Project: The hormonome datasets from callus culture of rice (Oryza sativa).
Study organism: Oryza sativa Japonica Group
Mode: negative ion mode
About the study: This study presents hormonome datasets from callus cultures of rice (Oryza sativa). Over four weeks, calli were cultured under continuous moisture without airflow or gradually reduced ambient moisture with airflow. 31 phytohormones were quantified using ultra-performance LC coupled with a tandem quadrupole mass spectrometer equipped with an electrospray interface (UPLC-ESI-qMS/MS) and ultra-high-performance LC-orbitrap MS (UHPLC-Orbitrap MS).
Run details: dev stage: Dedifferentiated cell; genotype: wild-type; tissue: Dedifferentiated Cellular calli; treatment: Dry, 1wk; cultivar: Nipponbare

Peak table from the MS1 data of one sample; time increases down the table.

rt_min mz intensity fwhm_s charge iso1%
6.75 291.083 1.9e3 2 - -
6.75 291.046 1.7e3 2 - -
6.75 291.164 1.4e3 3 - -
6.76 291.008 9.0e2 5 - -
6.84 291.117 3.5e3 5 - -
6.85 289.112 2.9e5 6 - -
6.86 291.096 4.6e5 6 - -
6.90 291.072 2.8e4 6 - -
6.90 289.083 8.7e6 5 - -
6.92 291.055 5.4e4 6 - -
6.93 291.090 1.1e5 4 - -
6.93 289.105 3.3e4 6 - -
6.94 291.145 3.2e5 6 - -
6.99 291.109 5.0e4 25 - -
6.99 289.179 1.1e4 7 - -
7.02 291.181 4.2e5 5 - -
7.02 289.166 2.1e6 12 - -
7.06 291.136 1.2e4 17 - -
7.06 289.139 2.6e3 2 - -
7.10 289.093 4.0e4 12 - -
7.12 291.117 1.6e3 2 - -
7.16 291.091 1.6e5 7 - -
7.17 289.076 9.2e4 6 - -
7.18 291.055 7.5e4 6 - -
7.18 289.130 4.2e5 8 - -
7.18 289.084 3.2e5 6 - -
7.20 291.145 3.1e5 6 - -
7.25 291.171 1.0e5 5 - -
7.25 289.166 5.6e6 5 - -
7.26 291.099 1.1e5 5 - -
7.28 289.103 5.5e3 3 - -
7.31 290.988 1.6e3 4 - -
7.34 291.196 2.8e3 18 - -
7.38 291.159 1.4e3 3 - -
7.40 289.094 4.1e4 9 - -
7.45 291.136 7.4e4 6 - -
7.45 289.130 3.5e6 6 - -
7.47 291.145 5.7e5 5 - -
7.53 137.049 5.8e3 3 - -
7.53 137.061 4.2e3 8 - -
7.54 140.986 2.7e4 3 - -
7.54 141.092 1.0e4 9 - -
7.55 136.991 2.1e3 2 - -
7.57 136.999 1.0e3 25 - -
7.60 140.986 3.2e4 3 - -
7.60 137.036 3.0e3 11 - -
7.62 137.004 1.6e3 9 - -
7.63 141.017 3.4e4 12 - -
7.63 137.020 4.1e3 5 - -
7.65 137.061 3.2e3 6 - -
7.67 141.067 6.0e2 3 - -
7.68 137.100 2.3e3 5 - -
7.73 140.986 3.2e4 8 - -
7.77 137.024 1.3e5 16 - -
7.79 140.986 3.2e4 2 - -
7.82 141.075 1.7e4 7 - -
7.82 137.024 1.6e5 11 - -
7.83 141.017 2.6e4 14 - -
7.84 141.050 1.7e4 6 - -
7.86 137.061 4.0e3 8 - -
7.86 136.991 2.6e3 17 - -
7.91 141.056 2.0e5 3 - -
7.93 141.066 7.2e2 7 - -
7.94 136.974 1.1e3 5 - -
7.96 140.986 3.0e4 5 - -
7.98 136.999 9.4e2 6 - -
7.98 137.044 9.4e2 4 - -
8.00 141.050 8.8e5 6 - -
8.00 137.036 2.9e3 13 - -
8.01 137.061 7.5e3 7 - -
8.02 141.069 1.9e3 4 - -
8.02 141.039 1.3e3 5 - -
8.10 137.024 1.6e5 30 - -
8.15 140.983 1.1e3 12 - -
8.15 137.030 6.4e2 2 - -
8.16 140.994 7.1e2 2 - -
8.21 137.044 8.3e2 3 - -
8.25 141.038 1.5e3 6 - -
8.25 137.097 3.7e3 9 - -
8.30 141.092 1.2e4 17 - -
8.30 141.031 3.4e3 17 - -
8.32 140.986 2.2e4 3 - -
8.36 141.019 2.0e4 52 - -
8.39 136.999 7.9e2 5 - -
8.41 141.002 1.0e3 14 - -
8.41 141.067 7.9e2 5 - -
8.42 137.049 1.1e3 7 - -
8.43 137.052 1.2e3 6 - -
8.52 137.044 6.4e2 2 - -
8.55 136.999 1.0e3 7 - -
8.58 137.061 3.1e3 8 - -
8.58 141.056 1.5e4 4 - -
8.59 136.991 1.4e3 4 - -
8.61 141.038 4.5e3 6 - -
8.62 141.092 1.5e4 8 - -
8.63 140.986 3.2e4 6 - -
8.63 141.050 6.9e3 5 - -
8.67 136.991 1.9e3 5 - -
8.67 136.999 1.3e3 4 - -
8.68 141.056 1.6e4 5 - -
8.68 141.075 3.1e3 5 - -
8.68 137.036 3.3e3 3 - -
8.73 347.099 5.6e4 4 - -
8.73 349.151 6.5e5 5 - -
8.74 349.115 7.8e5 7 - -
8.75 347.118 1.6e4 5 - -
8.77 347.207 3.7e4 13 - -
8.81 349.187 1.7e7 5 - -
8.82 347.089 1.0e6 6 - -
8.84 349.097 4.9e4 8 - -
8.84 349.223 3.4e4 2 - -
8.91 347.172 9.5e5 11 - -
8.91 349.178 2.1e4 4 - -
8.96 347.056 3.3e3 5 - -
8.97 349.070 4.6e3 4 - -
9.00 347.099 1.5e4 8 - -
9.01 347.190 2.6e4 5 - -
9.03 347.154 1.4e4 8 - -
9.03 349.187 2.8e6 6 - -
9.03 347.110 3.0e3 3 - -
9.04 349.163 1.2e6 5 - -
9.06 349.151 4.6e5 6 - -
9.13 347.135 2.4e5 6 - -
9.17 347.226 2.2e3 3 - -
9.18 349.095 6.2e4 5 - -
9.18 349.178 8.5e3 4 - -
9.20 347.190 2.7e4 5 - -
9.25 347.080 1.5e3 3 - -
9.34 347.244 1.9e3 2 - -
9.35 346.995 8.3e4 48 - -
9.35 349.206 4.4e3 3 - -
9.36 349.133 2.1e4 8 - -
9.37 349.105 1.6e4 9 - -
9.39 347.126 3.8e5 6 - -
9.41 349.178 1.1e4 4 - -
9.43 347.135 3.5e5 6 - -
9.44 349.187 2.2e5 7 - -
9.45 349.115 4.0e4 6 - -
9.45 349.141 3.6e4 6 - -
9.48 349.088 7.4e3 5 - -
9.49 347.154 8.3e3 5 - -
9.53 179.014 1.2e4 3 - -
9.53 174.078 9.6e2 3 - -
9.54 179.046 1.5e3 11 - -
9.54 174.049 1.2e3 3 - -
9.54 174.122 7.9e2 3 - -
9.56 178.999 3.6e3 37 - -
9.58 179.083 1.0e4 9 - -
9.63 179.088 1.7e4 7 - -
9.65 179.056 5.0e3 10 - -
9.66 174.078 9.1e2 5 - -
9.68 174.049 1.4e3 10 - -
9.70 179.119 3.1e4 5 - -
9.72 174.056 5.1e3 13 - -
9.72 179.030 6.5e2 4 - -
9.80 174.078 1.1e3 8 - -
9.81 179.002 1.2e3 6 - -
9.83 179.014 1.4e4 44 - -
9.88 174.122 6.1e3 7 - -
9.91 174.096 1.5e3 7 - -
9.97 174.078 8.4e2 3 - -
10.02 174.096 5.2e2 2 - -
10.02 178.994 4.2e3 54 - -
10.04 174.049 1.5e3 24 - -
10.04 179.119 1.0e3 2 - -
10.05 174.078 7.5e2 2 - -
10.07 179.035 1.2e5 9 - -
10.10 179.048 1.1e5 7 - -
10.17 174.078 9.1e2 4 - -
10.19 179.002 6.8e4 6 - -
10.20 174.068 3.3e3 6 - -
10.28 179.119 6.1e4 6 - -
10.28 174.049 1.2e3 5 - -
10.29 178.978 1.1e4 53 - -
10.31 174.096 1.9e3 5 - -
10.35 174.049 1.0e3 3 - -
10.36 174.041 2.6e3 44 - -
10.38 174.122 3.6e3 8 - -
10.41 174.049 1.0e3 3 - -
10.41 179.056 6.6e3 109 - -
10.42 179.072 3.2e4 10 - -
10.46 179.108 4.0e3 6 - -
10.53 174.049 1.2e3 15 - -
10.56 179.030 7.3e2 3 - -
10.56 179.119 6.6e2 2 - -
10.59 179.088 4.0e5 8 - -
10.62 179.080 2.3e3 3 - -
10.62 174.085 3.7e5 6 - -
10.64 178.978 9.0e3 5 - -
10.64 179.014 8.2e3 5 - -
10.65 174.102 6.5e2 2 - -
10.71 174.056 2.7e4 11 - -
10.77 174.020 1.6e3 28 - -
10.77 178.994 4.0e3 65 - -
10.81 178.978 8.7e3 8 - -
10.82 179.014 8.1e3 8 - -
10.82 179.108 2.7e3 16 - -
10.90 174.049 1.6e3 28 - -
10.93 179.083 1.9e3 16 - -
10.95 179.119 9.4e2 9 - -
